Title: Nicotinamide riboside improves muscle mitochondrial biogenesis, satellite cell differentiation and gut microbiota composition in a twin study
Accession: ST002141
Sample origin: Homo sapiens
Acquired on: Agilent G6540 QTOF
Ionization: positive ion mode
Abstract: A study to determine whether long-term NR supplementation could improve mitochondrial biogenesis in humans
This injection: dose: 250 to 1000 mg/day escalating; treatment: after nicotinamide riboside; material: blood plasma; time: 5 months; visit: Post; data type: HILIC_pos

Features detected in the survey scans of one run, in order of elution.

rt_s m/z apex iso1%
179 440.383 5.2e2 -
179 257.224 4.6e2 -
179 214.180 4.4e2 -
179 265.117 3.7e2 -
180 122.081 1.3e3 -
180 319.285 5.6e2 -
180 316.322 4.8e2 -
181 158.964 6.4e2 -
181 158.067 4.8e2 -
181 255.207 3.9e2 -
181 497.427 6.5e2 -
181 236.939 4.3e2 -
181 266.171 4.1e2 -
182 615.487 7.9e2 -
182 628.499 6.9e2 -
182 197.128 5.7e2 -
182 333.297 5.1e2 -
182 396.358 4.5e2 -
183 234.221 6.9e2 -
183 224.128 5.3e2 -
183 193.142 4.8e2 -
183 312.159 4.8e2 -
183 187.059 3.9e2 -
184 231.172 9.4e2 -
184 272.235 6.3e2 -
184 358.092 6.1e2 -
184 425.369 6.0e2 -
184 289.293 5.4e2 -
185 537.536 1.4e3 -
185 885.545 6.0e2 -
185 541.450 5.5e2 -
185 153.138 4.9e2 -
185 266.104 4.7e2 -
185 603.536 1.0e3 45
185 601.516 7.2e2 -
185 237.235 5.6e2 -
185 195.149 5.6e2 -
185 262.254 5.0e2 -
185 710.205 4.5e2 -
185 279.161 4.0e2 -
185 280.238 3.8e2 -
186 162.127 7.7e2 -
186 344.227 3.9e2 -
186 145.075 3.8e2 -
186 156.113 6.3e2 -
186 675.674 5.0e2 -
186 195.186 4.9e2 -
186 142.097 4.9e2 -
186 385.350 4.1e2 -
187 469.395 8.8e2 -
187 122.054 7.0e2 -
187 213.196 5.2e2 -
187 309.298 4.9e2 -
187 702.530 4.6e2 -
188 199.130 7.1e2 -
188 256.176 5.0e2 -
188 257.222 4.9e2 -
188 364.304 4.4e2 -
188 86.908 1.3e3 -
188 600.469 1.0e3 48
188 174.126 6.9e2 -
188 290.285 6.4e2 -
188 243.210 5.2e2 -
188 494.808 4.8e2 -
188 148.113 3.8e2 -
189 125.937 7.0e2 -
189 210.161 6.7e2 -
189 227.175 1.1e3 -
189 312.325 9.6e2 22
190 308.295 1.8e3 -
190 203.064 7.1e2 -
190 288.227 4.5e2 -
190 300.200 4.4e2 -
191 336.314 1.0e3 -
191 541.446 4.0e2 -
191 629.500 4.0e2 -
191 386.125 4.5e2 -
191 131.161 4.0e2 -
192 111.092 6.2e2 -
192 333.297 5.8e2 -
192 157.133 5.8e2 -
192 242.223 5.4e2 -
192 585.475 5.1e2 -
192 702.537 5.0e2 45
192 440.377 4.3e2 -
192 497.423 9.2e2 -
192 60.080 7.0e2 -
192 114.091 6.4e2 -
192 365.345 6.0e2 -
192 496.339 4.4e2 -
193 144.102 1.9e3 -
193 469.391 1.0e3 -
193 453.399 9.8e2 -
193 381.340 6.8e2 -
193 679.510 6.2e2 -
193 577.517 4.9e2 -
193 114.066 4.8e2 -
194 425.365 6.5e2 -
194 575.503 6.1e2 43
194 672.523 5.1e2 -
194 146.057 4.7e2 -
194 145.075 4.7e2 -
194 262.251 4.6e2 -
194 708.496 4.3e2 -
194 243.288 8.8e2 -
194 237.233 6.8e2 -
194 210.160 5.4e2 -
194 208.133 5.2e2 -
194 422.349 4.7e2 -
194 181.169 4.7e2 -
194 557.440 4.5e2 -
194 396.357 4.1e2 -
195 230.188 4.0e2 -
196 190.911 1.1e3 -
196 274.872 9.9e2 -
196 112.896 8.1e2 -
196 254.159 5.9e2 -
196 601.469 4.0e2 -
196 358.835 1.3e3 -
196 610.716 1.1e3 -
196 701.406 8.4e2 56
196 266.150 8.3e2 -
196 526.755 8.3e2 -
196 780.635 4.6e2 -
197 376.296 1.2e3 -
197 422.302 9.7e2 -
197 189.052 9.3e2 -
197 862.599 5.7e2 -
197 281.091 5.2e2 -
197 410.229 3.7e2 -
197 546.725 8.2e2 -
197 630.683 7.8e2 -
197 1136.445 5.3e2 -
197 603.516 4.3e2 -
198 156.041 2.2e3 -
198 1130.453 2.2e3 -
198 628.687 1.9e3 -
198 1382.333 1.2e3 79
198 591.384 9.7e2 -
198 575.486 8.4e2 -
198 714.645 6.8e2 -
198 183.005 5.3e2 -
198 837.586 4.1e2 -
198 1595.730 3.9e2 -
198 1555.248 3.8e2 -
198 1090.971 3.7e2 151
199 374.806 2.1e3 -
199 1384.333 1.9e3 -
199 1173.431 1.0e3 93
199 1215.417 1.0e3 -
199 798.608 9.0e2 -
199 1217.415 8.9e2 -
199 1258.393 8.5e2 -
199 1341.351 6.8e2 120
199 1511.278 6.2e2 76
199 1509.281 5.9e2 -
199 504.338 5.1e2 -
199 423.299 4.5e2 -
199 1468.795 4.4e2 186
199 459.770 4.3e2 -
199 1303.373 4.2e2 113
199 665.420 3.9e2 -
199 1132.958 3.8e2 -
199 1300.373 2.2e3 34
199 1298.375 1.4e3 -
199 1005.510 9.4e2 91
199 385.269 8.5e2 -
199 577.365 7.6e2 -
199 921.553 7.0e2 79
199 635.410 5.8e2 -
199 505.329 4.3e2 -
199 968.531 4.2e2 -
199 277.102 3.8e2 -
199 386.273 3.8e2 -
200 415.280 2.0e3 25
200 80.993 1.5e3 -
200 1552.257 1.3e3 57
200 1131.452 1.1e3 -
200 1218.411 1.1e3 31
200 533.343 8.3e2 41
200 1556.255 6.0e2 -
200 1551.256 5.8e2 -
200 621.393 5.5e2 -
200 1593.234 5.0e2 121
200 711.654 3.9e2 -
200 1468.291 1.8e3 46
200 547.357 1.6e3 30
200 882.567 1.4e3 -
200 429.295 1.3e3 -
200 1134.451 1.3e3 -
200 966.529 1.1e3 -
200 1466.294 1.1e3 72
200 401.264 1.0e3 29
200 1385.331 8.7e2 137
200 965.528 8.6e2 -
200 561.372 7.4e2 -
200 1425.310 7.0e2 86
200 462.762 6.5e2 -
200 1088.470 5.4e2 -
200 1089.973 4.9e2 186
200 605.398 4.7e2 -
200 53.470 4.1e2 -
201 1214.414 1.6e3 -
201 503.332 1.4e3 -
201 196.073 1.2e3 -
201 445.290 1.2e3 -
201 1302.371 1.1e3 -
201 489.317 1.1e3 -
201 376.806 1.0e3 -
201 473.323 8.5e2 34
201 233.079 6.8e2 -
201 1510.274 6.5e2 -
201 1472.292 6.3e2 -
201 1004.513 4.9e2 -
201 399.249 3.8e2 -
202 712.648 2.2e3 -
202 1550.258 9.3e2 -
202 1089.472 8.0e2 -
202 1257.396 6.7e2 -
202 679.434 4.6e2 -
202 371.254 1.9e3 25
202 517.348 9.7e2 32
202 357.239 6.5e2 -
203 280.818 2.0e3 -
203 265.128 4.8e2 -
203 148.112 3.9e2 -
203 266.152 6.7e2 -
203 227.156 6.6e2 -
203 672.524 5.7e2 -
203 338.182 4.2e2 -
203 322.283 4.0e2 -
203 199.128 3.9e2 -
204 336.183 6.3e2 -
204 422.346 5.5e2 -
204 316.321 5.1e2 -
204 157.133 3.8e2 -
204 242.224 3.7e2 -
205 836.641 1.5e3 -
205 840.635 1.3e3 -
205 857.567 1.3e3 -
205 842.630 1.1e3 -
205 878.498 1.1e3 -
205 899.426 9.9e2 -
205 962.217 4.9e2 -
205 844.629 4.7e2 -
205 181.169 4.0e2 -
205 239.150 3.9e2 -
205 1010.067 1.9e3 -
205 486.551 1.8e3 -
205 1012.063 1.4e3 -
205 815.711 1.4e3 -
205 634.416 1.2e3 -
205 558.487 1.2e3 -
205 340.685 1.1e3 -
205 708.350 1.1e3 -
205 636.414 9.7e2 -
205 364.342 9.6e2 -
205 943.286 9.0e2 -
205 408.624 8.4e2 -
205 55.989 8.0e2 -
205 786.273 7.9e2 -
205 964.213 7.7e2 -
205 991.139 7.5e2 -
205 632.417 7.1e2 -
205 166.086 7.1e2 -
205 968.207 6.6e2 -
205 1014.065 6.6e2 -
205 782.279 6.5e2 -
205 556.484 5.5e2 -
205 1002.075 5.4e2 -
205 312.324 4.4e2 -
206 338.688 2.0e3 -
206 264.755 1.9e3 -
206 484.554 1.7e3 -
206 410.622 1.5e3 -
206 412.620 1.4e3 -
206 116.891 1.2e3 -
206 488.549 9.4e2 -
206 710.346 9.0e2 -
206 276.196 8.5e2 -
206 482.557 8.3e2 -
206 266.221 8.2e2 -
206 564.478 7.3e2 -
206 408.178 7.1e2 -
206 490.548 7.1e2 -
206 706.350 6.5e2 -
206 513.418 6.2e2 -
206 366.374 6.2e2 -
206 758.568 4.9e2 -
206 384.346 4.4e2 -
207 334.693 1.9e3 -
207 414.616 7.7e2 -
207 91.966 4.8e2 -
207 638.414 4.7e2 -
207 594.160 3.8e2 -
207 71.037 8.1e2 -
208 391.283 5.3e2 -
210 73.034 4.7e2 -
211 562.479 5.5e2 -
211 522.355 4.2e2 -
211 189.058 9.6e2 -
211 260.043 8.3e2 -
211 396.645 8.2e2 -
211 394.648 7.0e2 -
211 219.068 6.3e2 -
212 336.323 1.7e3 -
212 391.287 8.0e2 -
212 260.074 6.1e2 -
212 145.098 5.8e2 -
212 544.514 5.2e2 -
212 620.441 4.9e2 -
212 363.309 4.8e2 -
212 281.249 4.1e2 -
213 496.340 1.2e3 -
213 225.034 1.1e3 -
213 408.180 9.3e2 -
213 464.190 8.6e2 -
213 468.581 8.2e2 -
213 594.163 7.5e2 -
213 266.105 6.3e2 -
213 146.081 6.1e2 -
213 992.101 6.0e2 -
213 786.199 5.8e2 -
213 618.440 5.6e2 -
213 297.242 5.3e2 -
213 266.223 5.3e2 -
213 408.626 5.3e2 -
213 622.436 4.6e2 -
213 692.375 4.2e2 -
213 116.891 1.4e3 -
213 320.716 1.0e3 -
213 366.374 9.4e2 30
213 246.784 9.3e2 -
213 122.083 8.0e2 -
213 435.178 7.2e2 -
213 301.118 7.0e2 -
213 994.095 6.7e2 -
213 184.046 6.6e2 -
213 1010.070 6.2e2 -
213 990.102 5.8e2 -
213 520.339 5.4e2 -
213 292.901 4.9e2 -
213 694.370 4.6e2 -
213 271.972 4.5e2 -
213 128.071 4.1e2 -
213 807.129 3.7e2 -
213 760.581 3.7e2 -
213 440.383 3.7e2 -
214 124.087 2.1e3 -
214 285.005 1.4e3 -
214 470.578 9.6e2 -
214 190.823 7.4e2 -
214 453.400 6.3e2 -
214 322.963 6.0e2 -
214 472.575 5.5e2 -
214 273.737 5.5e2 -
214 320.964 5.3e2 -
214 363.313 5.2e2 -
214 299.139 5.0e2 -
214 334.307 4.7e2 -
214 842.637 4.3e2 -
214 504.206 4.3e2 -
214 290.905 4.3e2 -
214 988.103 4.1e2 -
214 546.509 4.1e2 -
214 924.359 4.0e2 -
214 223.063 4.0e2 -
214 354.341 3.9e2 -
214 432.181 3.9e2 -
214 416.191 3.8e2 -
214 422.348 3.8e2 -
214 376.298 1.7e3 -
214 283.008 1.2e3 -
214 312.157 9.7e2 -
214 322.714 7.8e2 -
214 346.132 5.8e2 -
214 542.513 5.7e2 -
214 565.564 5.4e2 -
214 1004.080 4.3e2 -
214 676.676 4.0e2 -
214 794.789 3.9e2 -
215 244.191 1.2e3 -
215 276.196 8.3e2 -
215 275.735 8.1e2 -
215 351.327 7.0e2 -
215 547.397 6.9e2 -
215 305.046 5.7e2 -
215 688.519 5.4e2 -
215 350.111 5.3e2 -
215 308.116 5.3e2 -
215 369.385 5.2e2 -
215 239.081 5.0e2 -
215 497.343 4.6e2 -
215 319.283 4.3e2 -
215 109.075 4.1e2 -
215 290.104 4.0e2 -
216 196.024 8.3e2 -
216 840.638 6.3e2 -
216 170.855 4.8e2 -
216 557.440 4.7e2 -
